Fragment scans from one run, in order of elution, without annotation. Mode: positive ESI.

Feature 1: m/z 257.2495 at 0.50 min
MZ = [246.0545, 239.0898, 229.2173, 200.0992, 193.0816, 177.1635, 172.9008, 167.0706, 145.0135, 137.0868, 130.0470, 125.0553, 117.1049, 115.0764]
ab = [789, 789, 876, 824, 999, 824, 806, 929, 806, 806, 789, 806, 754, 789]

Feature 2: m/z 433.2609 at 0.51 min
MZ = [431.2396, 431.1859, 403.2424, 353.2540, 300.1528, 265.0444, 257.1307, 229.1269, 228.1226, 191.0489, 159.0006, 156.0831, 146.8406, 120.0805]
ab = [288, 313, 279, 330, 415, 339, 390, 381, 999, 635, 322, 372, 271, 390]

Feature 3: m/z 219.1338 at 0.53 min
MZ = [217.1043, 200.9702, 191.1151, 181.0817, 176.1136, 173.0318, 163.0311, 161.0450, 154.9986, 141.0319, 132.1027, 132.0771, 109.9827, 98.9595]
ab = [999, 239, 299, 245, 257, 263, 341, 239, 233, 275, 263, 245, 281, 227]

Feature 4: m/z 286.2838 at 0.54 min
MZ = [286.2797, 284.1631, 272.1582, 271.0136, 269.2571, 228.1183, 225.1022, 220.9975, 188.9286, 181.0843, 160.0238, 137.1312, 112.0523, 98.0903]
ab = [999, 376, 388, 482, 435, 540, 388, 552, 717, 775, 376, 423, 376, 435]

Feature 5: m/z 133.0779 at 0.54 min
MZ = [131.1662, 120.9458, 116.1036, 113.0531, 112.0312, 90.9520]
ab = [980, 697, 999, 358, 980, 603]

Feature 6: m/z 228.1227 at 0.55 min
MZ = [228.1208, 191.1370, 183.1549, 182.0884, 180.9932, 167.0681, 163.1073, 127.1112, 120.0784, 116.0750, 111.1209, 109.0654, 100.1170, 88.0078]
ab = [999, 153, 189, 171, 199, 156, 162, 150, 180, 156, 150, 174, 156, 162]

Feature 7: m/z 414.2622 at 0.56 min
MZ = [412.3573, 411.3517, 396.2553, 396.1919, 356.0725, 355.1193, 342.2357, 341.2203, 323.2154, 312.0185, 286.9779, 230.9350, 228.1189, 123.0449]
ab = [362, 284, 422, 293, 422, 362, 448, 456, 370, 353, 301, 319, 999, 353]

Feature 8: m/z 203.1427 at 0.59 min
MZ = [188.1264, 186.9544, 183.0336, 169.0830, 163.9368, 141.0979, 132.1021]
ab = [804, 847, 782, 999, 978, 565, 717]

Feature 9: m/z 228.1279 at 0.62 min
MZ = [226.0704, 223.1058, 209.1497, 195.1250, 187.9694, 181.9872, 173.1442, 159.1436, 158.9905, 145.9304, 142.9669, 128.9554, 105.9176, 83.0590]
ab = [428, 428, 586, 361, 361, 353, 443, 421, 383, 999, 391, 413, 361, 413]

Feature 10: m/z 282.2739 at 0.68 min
MZ = [280.1046, 266.1374, 265.2513, 265.1156, 251.0052, 249.1829, 248.9850, 247.2452, 213.0349, 183.1037, 175.9681, 153.1334, 137.0984, 116.9606]
ab = [647, 925, 759, 833, 370, 906, 777, 870, 777, 999, 721, 833, 759, 925]

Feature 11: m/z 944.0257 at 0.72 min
MZ = [829.0045, 790.1223, 765.9860, 697.9144, 684.9520, 651.6924, 630.7786, 547.0797, 484.8455, 450.8062, 392.9656, 367.3512, 365.1231, 157.0791]
ab = [859, 619, 759, 679, 719, 779, 919, 460, 999, 599, 939, 380, 699, 539]

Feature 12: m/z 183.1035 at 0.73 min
MZ = [181.0868, 170.0600, 167.0731, 164.9193, 159.9681, 155.0726, 143.9584, 141.9608, 137.0564, 137.0284, 135.0855, 111.0705, 107.0882, 97.9639]
ab = [494, 340, 560, 274, 450, 362, 384, 999, 527, 648, 428, 428, 483, 527]

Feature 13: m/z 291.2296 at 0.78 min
MZ = [289.7049, 289.2178, 274.2170, 274.0062, 244.9474, 208.9904, 205.0589, 189.0871, 153.0915, 142.1233, 110.1034, 109.0890, 102.0980, 96.8719]
ab = [640, 624, 671, 687, 796, 609, 671, 624, 624, 999, 734, 999, 687, 671]

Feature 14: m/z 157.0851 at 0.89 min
MZ = [157.0821, 155.1423, 141.9834, 109.1056, 94.0082]
ab = [999, 505, 450, 395, 66]

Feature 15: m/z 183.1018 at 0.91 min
MZ = [183.0993, 181.0793, 180.2228, 168.9046, 167.0680, 159.9707, 147.1639, 145.0159, 142.9585, 141.9564, 141.0719, 129.0252, 98.9712, 97.9897]
ab = [944, 456, 354, 322, 338, 378, 370, 322, 551, 999, 433, 370, 385, 315]

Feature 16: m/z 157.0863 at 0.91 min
MZ = [157.0853, 141.0861, 137.0309, 128.9554, 123.0802, 120.0281, 119.0490, 111.0810, 110.0723, 97.9739]
ab = [999, 370, 400, 333, 289, 422, 207, 333, 333, 303]

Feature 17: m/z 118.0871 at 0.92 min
MZ = [118.0868, 116.1013]
ab = [999, 311]

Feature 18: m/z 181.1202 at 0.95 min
MZ = [179.1090, 179.0706, 165.0498, 164.9987, 162.0111, 159.9683, 141.9613, 140.9562, 137.0915, 131.0089, 123.9672, 123.0427, 99.0426, 91.1248]
ab = [438, 460, 584, 370, 460, 629, 999, 707, 505, 606, 460, 460, 483, 314]

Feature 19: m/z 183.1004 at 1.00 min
MZ = [183.1003, 181.0804, 167.0680, 165.0548, 144.9991, 143.9609, 142.9621, 141.9619, 139.0722, 124.0491, 118.9448, 114.9569, 102.0779, 97.9762]
ab = [999, 297, 186, 190, 246, 186, 182, 373, 186, 186, 170, 170, 143, 190]

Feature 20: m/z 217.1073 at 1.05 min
MZ = [215.1238, 207.1331, 174.9959, 168.0650, 159.1009, 158.1485, 157.0816, 141.0931, 140.1044]
ab = [759, 962, 759, 888, 500, 666, 999, 721, 592]

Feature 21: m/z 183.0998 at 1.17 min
MZ = [183.0990, 181.0797, 173.9754, 167.0990, 157.9259, 144.0135, 143.9538, 141.9606, 140.9515, 139.0512, 125.0553, 123.0427, 114.9612, 92.0275]
ab = [999, 70, 100, 81, 51, 72, 63, 197, 58, 97, 74, 92, 102, 48]

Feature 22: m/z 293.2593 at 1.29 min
MZ = [275.1537, 195.9627, 188.0240, 167.9850, 166.9111, 162.8328, 162.1402, 161.1332, 160.2074, 160.1331, 130.0265, 97.0875]
ab = [451, 266, 258, 338, 145, 161, 306, 306, 258, 999, 266, 169]

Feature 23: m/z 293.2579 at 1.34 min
MZ = [275.2197, 275.1240, 273.0515, 251.7150, 182.0843, 181.0947, 162.1351, 161.1357, 160.1327, 146.1083, 143.9560]
ab = [145, 155, 225, 225, 206, 164, 108, 169, 999, 235, 141]

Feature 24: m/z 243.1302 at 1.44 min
MZ = [243.1288, 241.2179, 226.9931, 226.1513, 223.0435, 209.0424, 199.9754, 197.9794, 195.0668, 184.0988, 183.0995, 181.0923, 172.9780, 169.0780]
ab = [269, 172, 207, 262, 186, 255, 179, 241, 255, 338, 999, 338, 207, 193]

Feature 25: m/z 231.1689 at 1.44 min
MZ = [229.2656, 229.2065, 229.1138, 211.0990, 207.2650, 202.9839, 201.1394, 189.1255, 169.0858, 158.9630, 134.9977, 128.9509, 119.0903, 113.9647]
ab = [666, 634, 555, 714, 619, 745, 999, 761, 777, 682, 682, 824, 571, 539]

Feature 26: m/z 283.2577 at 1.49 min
MZ = [265.2486, 255.0543, 248.2509, 247.2203, 241.2179, 226.0765, 224.9438, 208.1398, 196.9391, 181.1592, 164.9833, 158.1236, 141.1624, 122.0975]
ab = [666, 578, 719, 491, 719, 526, 946, 683, 859, 964, 824, 894, 999, 701]

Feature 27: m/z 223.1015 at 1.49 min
MZ = [204.0827, 194.9417, 186.1242, 183.9692, 180.1214, 160.0035, 148.0707, 146.9974, 143.0812, 141.9882, 137.1311, 131.0362, 131.0043]
ab = [612, 210, 677, 403, 709, 741, 999, 806, 306, 258, 758, 97, 596]

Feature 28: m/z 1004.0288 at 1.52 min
MZ = [954.9178, 947.9319, 944.9877, 943.9949, 943.3847, 931.3750, 919.6897, 812.4434, 781.6935, 775.9340, 724.4890, 693.4957, 662.3296, 383.0873]
ab = [170, 197, 221, 999, 221, 217, 194, 162, 142, 229, 150, 162, 150, 154]

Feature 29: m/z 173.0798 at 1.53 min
MZ = [173.0779, 154.1005, 152.0200, 143.0837, 137.0590, 137.0194, 130.0835]
ab = [999, 503, 315, 300, 225, 360, 240]

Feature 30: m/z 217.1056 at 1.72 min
MZ = [217.1065, 215.0935, 215.0702, 193.0014, 181.1136, 176.2217, 155.1074, 132.1708, 128.9916, 128.9125]
ab = [999, 341, 292, 292, 512, 106, 284, 398, 374, 325]

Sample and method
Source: Homo sapiens
Acquired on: maXis
Method: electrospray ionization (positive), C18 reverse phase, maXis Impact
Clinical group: healthy
Extract: ethanol-water (1:1)
Material: skin swab
Dataset: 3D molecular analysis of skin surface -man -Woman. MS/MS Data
